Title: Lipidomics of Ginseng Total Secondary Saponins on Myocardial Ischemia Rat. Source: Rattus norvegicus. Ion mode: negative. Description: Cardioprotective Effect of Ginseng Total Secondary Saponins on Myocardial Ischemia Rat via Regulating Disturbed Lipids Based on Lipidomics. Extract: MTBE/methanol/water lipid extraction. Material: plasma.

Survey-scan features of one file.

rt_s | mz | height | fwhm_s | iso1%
762 | 770.572 | 2.2e4 | 7 | 43
762 | 863.566 | 9.7e3 | 9 | -
762 | 889.582 | 9.5e3 | 11 | 49
762 | 831.650 | 7.3e3 | 6 | -
763 | 820.564 | 4.1e4 | 7 | 49
763 | 832.576 | 1.0e4 | 7 | -
764 | 880.608 | 1.3e5 | 7 | 53
764 | 766.540 | 8.9e4 | 6 | 47
764 | 792.577 | 2.3e4 | 5 | 31
764 | 914.553 | 7.8e3 | 7 | -
764 | 716.524 | 7.5e3 | 5 | -
765 | 774.546 | 3.7e4 | 5 | 50
766 | 847.583 | 2.6e4 | 10 | 31
766 | 762.567 | 1.4e4 | 5 | 41
766 | 789.614 | 1.0e4 | 5 | 48
768 | 856.607 | 5.8e5 | 8 | 50
768 | 868.608 | 1.7e5 | 5 | 49
768 | 742.541 | 7.0e4 | 5 | 41
768 | 764.582 | 5.8e4 | 6 | 40
768 | 818.593 | 3.8e4 | 7 | 52
768 | 838.598 | 3.2e4 | 6 | 57
768 | 866.629 | 2.1e4 | 8 | 51
768 | 428.304 | 2.0e4 | 8 | 51
769 | 841.645 | 2.4e4 | 6 | 47
769 | 846.580 | 1.9e4 | 10 | -
769 | 788.582 | 1.4e4 | 5 | 46
769 | 858.583 | 1.2e4 | 7 | 45
769 | 906.624 | 1.1e4 | 8 | 46
769 | 815.630 | 7.7e3 | 6 | -
770 | 844.607 | 1.5e5 | 8 | 48
770 | 790.598 | 1.1e5 | 6 | 52
770 | 840.613 | 6.8e4 | 6 | 56
770 | 924.597 | 2.2e4 | 9 | 53
770 | 851.564 | 6.3e3 | 11 | -
771 | 882.623 | 2.8e5 | 4 | 51
771 | 802.561 | 2.6e4 | 14 | -
771 | 873.599 | 1.4e4 | 9 | 38
771 | 950.611 | 1.3e4 | 5 | 47
771 | 912.596 | 1.0e4 | 6 | 57
771 | 872.596 | 1.0e4 | 5 | -
771 | 441.312 | 9.3e3 | 4 | -
771 | 814.598 | 8.0e3 | 5 | 45
771 | 899.614 | 7.2e3 | 5 | -
771 | 834.579 | 6.5e3 | 6 | 69
771 | 768.556 | 6.3e3 | 6 | -
772 | 776.561 | 2.5e4 | 9 | 56
772 | 816.613 | 2.2e4 | 5 | 59
772 | 885.551 | 1.7e4 | 13 | 46
772 | 892.644 | 8.9e3 | 4 | -
773 | 870.625 | 9.9e3 | 7 | 34
773 | 850.561 | 9.8e3 | 13 | -
773 | 852.578 | 6.3e3 | 30 | -
774 | 806.592 | 5.2e5 | 5 | 46
774 | 750.545 | 1.2e5 | 5 | 49
774 | 874.579 | 3.9e4 | 4 | 47
774 | 796.564 | 2.1e4 | 4 | -
774 | 403.296 | 1.7e4 | 3 | -
774 | 803.564 | 1.3e4 | 13 | 15
774 | 778.577 | 1.2e4 | 5 | 50
774 | 818.532 | 7.0e3 | 5 | 50
775 | 700.530 | 1.1e4 | 6 | -
776 | 803.629 | 8.9e4 | 6 | 50
776 | 900.595 | 6.5e4 | 7 | 43
776 | 833.590 | 2.4e4 | 7 | 34
776 | 752.562 | 2.1e4 | 6 | 42
776 | 908.640 | 1.5e4 | 6 | 60
776 | 772.587 | 1.1e4 | 6 | 39
776 | 819.617 | 7.5e3 | 13 | 70
777 | 832.607 | 1.3e6 | 6 | 47
777 | 416.304 | 4.0e4 | 6 | 48
777 | 822.580 | 3.3e4 | 6 | 68
777 | 416.309 | 1.1e4 | 5 | 28
777 | 871.616 | 9.3e3 | 7 | 56
778 | 829.645 | 2.5e5 | 7 | 51
778 | 877.216 | 2.6e4 | 6 | 84
778 | 849.598 | 2.2e4 | 8 | 37
778 | 726.546 | 1.5e4 | 6 | 46
778 | 414.822 | 6.9e3 | 7 | 54
779 | 855.659 | 1.6e6 | 6 | 49
779 | 858.624 | 1.7e5 | 6 | 49
779 | 427.830 | 5.0e4 | 6 | 58
779 | 845.632 | 4.4e4 | 8 | 69
779 | 427.836 | 1.3e4 | 5 | 45
779 | 795.639 | 1.3e4 | 7 | -
779 | 939.623 | 7.3e3 | 5 | -
780 | 923.649 | 6.5e4 | 6 | 56
780 | 872.651 | 3.1e4 | 7 | 47
780 | 897.632 | 2.1e4 | 8 | 44
780 | 913.620 | 8.8e3 | 7 | 83
780 | 894.672 | 7.8e3 | 5 | 44
780 | 728.561 | 7.5e3 | 6 | -
780 | 926.612 | 7.1e3 | 9 | 83
780 | 892.644 | 6.7e3 | 4 | -
780 | 848.595 | 6.3e3 | 9 | -
781 | 884.640 | 2.3e4 | 10 | 48
783 | 744.556 | 1.9e4 | 5 | 40
783 | 820.608 | 1.6e4 | 5 | 57
785 | 853.578 | 2.1e4 | 18 | -
785 | 910.656 | 1.8e4 | 5 | 50
785 | 600.390 | 1.6e4 | 33 | -
785 | 831.663 | 8.4e3 | 7 | -
785 | 852.657 | 6.5e3 | 5 | 53
786 | 826.559 | 5.9e4 | 16 | 45
786 | 846.623 | 3.1e4 | 5 | 63
787 | 778.577 | 4.2e4 | 5 | 46
787 | 875.687 | 4.2e4 | 5 | 47
787 | 804.592 | 1.8e4 | 10 | 51
787 | 792.614 | 1.3e4 | 5 | 55
787 | 846.562 | 6.9e3 | 5 | 49
787 | 866.629 | 6.8e3 | 7 | -
788 | 817.645 | 6.3e4 | 7 | 46
788 | 894.660 | 1.4e4 | 5 | 53
788 | 885.632 | 8.8e3 | 7 | 77
788 | 818.629 | 8.2e3 | 5 | 65
789 | 868.645 | 3.1e4 | 5 | 54
789 | 780.593 | 2.9e4 | 4 | 42
789 | 869.676 | 2.5e4 | 7 | 49
789 | 920.677 | 1.5e4 | 5 | 46
790 | 843.660 | 4.6e5 | 8 | 48
790 | 911.648 | 4.5e4 | 8 | 54
790 | 833.632 | 3.2e4 | 7 | 59
790 | 860.652 | 2.3e4 | 7 | 50
790 | 421.830 | 1.6e4 | 8 | 46
790 | 901.619 | 1.1e4 | 7 | 46
790 | 872.639 | 7.8e3 | 8 | -
792 | 872.684 | 1.9e4 | 4 | 52
793 | 834.623 | 1.6e5 | 4 | 49
793 | 902.610 | 1.4e4 | 4 | 61
793 | 806.608 | 1.2e4 | 5 | 53
793 | 851.614 | 9.5e3 | 4 | -
794 | 860.639 | 6.2e4 | 5 | 48
794 | 936.671 | 1.7e4 | 5 | 55
794 | 910.655 | 1.5e4 | 5 | -
794 | 728.561 | 1.2e4 | 5 | 33
795 | 849.642 | 2.5e4 | 11 | -
796 | 874.666 | 5.4e4 | 11 | -
796 | 797.655 | 3.6e4 | 8 | 59
796 | 896.688 | 1.4e4 | 10 | 54
796 | 858.593 | 7.9e3 | 8 | 36
797 | 857.675 | 3.3e6 | 8 | 52
797 | 925.663 | 1.2e5 | 11 | 57
797 | 428.838 | 9.7e4 | 8 | 58
797 | 428.843 | 2.9e4 | 8 | 49
797 | 858.717 | 9.1e3 | 8 | 21
797 | 858.610 | 8.1e3 | 7 | 40
798 | 899.648 | 4.2e4 | 8 | 46
798 | 832.643 | 1.7e4 | 7 | -
798 | 771.639 | 1.2e4 | 6 | 42
799 | 831.660 | 5.7e5 | 7 | 53
799 | 415.830 | 2.0e4 | 4 | 50
799 | 886.655 | 1.6e4 | 9 | 64
799 | 756.592 | 1.4e4 | 4 | 34
799 | 850.646 | 1.2e4 | 10 | 28
799 | 912.670 | 1.1e4 | 8 | 47
799 | 754.577 | 8.5e3 | 7 | 37
799 | 870.670 | 6.6e3 | 6 | -
800 | 847.647 | 7.9e4 | 11 | 62
800 | 883.691 | 2.2e4 | 6 | 72
800 | 941.637 | 1.8e4 | 11 | 54
800 | 821.632 | 1.2e4 | 10 | 48
800 | 677.497 | 7.2e3 | 10 | -
801 | 951.235 | 7.4e4 | 5 | 66
801 | 875.670 | 3.0e4 | 11 | 31
801 | 915.636 | 1.8e4 | 7 | 57
801 | 993.651 | 1.2e4 | 7 | 56
802 | 854.673 | 2.6e4 | 6 | 48
802 | 831.637 | 8.3e3 | 3 | -
804 | 690.605 | 2.0e4 | 5 | 43
804 | 828.658 | 1.7e4 | 4 | 47
804 | 680.576 | 6.7e3 | 4 | -
805 | 859.695 | 4.4e4 | 5 | 73
805 | 924.671 | 7.1e3 | 5 | -
806 | 833.679 | 1.1e4 | 4 | 81
806 | 806.608 | 1.1e4 | 4 | 65
806 | 922.692 | 7.2e3 | 5 | -
807 | 877.702 | 1.6e4 | 5 | 53
807 | 896.675 | 1.0e4 | 5 | 46
808 | 808.623 | 2.0e4 | 4 | 50
808 | 939.678 | 1.3e4 | 9 | 48
809 | 845.675 | 1.5e6 | 6 | 49
809 | 871.691 | 1.5e5 | 8 | 52
809 | 913.663 | 1.1e5 | 8 | 48
809 | 835.647 | 5.7e4 | 9 | 45
809 | 862.666 | 5.1e4 | 8 | 45
809 | 422.838 | 4.4e4 | 8 | 63
809 | 785.655 | 2.5e4 | 6 | 42
809 | 929.637 | 1.6e4 | 8 | 36
809 | 422.843 | 1.3e4 | 6 | 36
809 | 884.686 | 1.1e4 | 8 | 60
809 | 900.670 | 9.4e3 | 5 | 50
810 | 713.474 | 1.1e5 | 60 | 36
810 | 981.652 | 1.3e4 | 8 | 57
810 | 939.643 | 7.1e3 | 46 | -
811 | 903.635 | 1.9e4 | 9 | 45
811 | 741.497 | 1.5e4 | 59 | -
811 | 930.656 | 9.0e3 | 9 | 46
811 | 710.631 | 8.6e3 | 8 | 53
811 | 861.662 | 7.6e3 | 10 | -
812 | 874.700 | 3.1e4 | 7 | 51
813 | 842.674 | 3.3e4 | 4 | 45
